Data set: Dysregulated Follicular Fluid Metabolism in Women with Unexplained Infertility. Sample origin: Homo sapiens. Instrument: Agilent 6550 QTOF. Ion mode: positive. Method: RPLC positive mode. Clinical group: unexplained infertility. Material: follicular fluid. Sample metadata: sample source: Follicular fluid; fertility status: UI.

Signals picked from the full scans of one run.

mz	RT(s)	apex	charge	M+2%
227.196	14	4.0e2	-	-
249.107	16	3.9e2	-	-
164.044	21	4.7e2	-	-
166.085	21	3.8e2	-	-
170.991	21	3.2e2	-	-
189.017	24	7.5e2	-	-
265.057	24	4.8e2	-	-
275.006	24	4.5e2	-	-
300.959	24	4.5e2	-	-
326.959	24	3.0e2	-	-
183.910	25	4.5e2	-	-
225.180	25	3.7e2	-	-
149.940	25	3.2e2	-	-
120.051	27	1.1e3	-	-
258.965	27	5.3e2	-	-
101.025	30	5.3e2	-	-
197.115	30	4.6e2	-	-
255.154	30	4.5e2	-	-
360.698	30	4.3e2	-	-
622.022	30	3.7e2	-	-
129.969	30	3.6e2	-	-
169.119	30	3.5e2	-	-
434.851	30	3.1e2	-	-
120.090	31	8.9e2	-	-
239.012	31	6.6e2	-	-
159.065	31	5.7e2	-	-
170.019	31	3.9e2	-	-
149.997	31	3.6e2	-	-
142.560	31	3.3e2	-	-
113.022	33	6.3e2	-	-
231.082	33	4.3e2	-	-
197.027	36	1.1e3	-	-
129.068	36	6.7e2	-	-
166.083	36	4.5e2	-	-
277.971	36	4.0e2	-	-
214.048	36	3.7e2	-	-
358.868	36	3.4e2	-	-
131.160	37	5.6e2	-	-
160.094	37	4.7e2	-	-
214.072	37	3.9e2	-	-
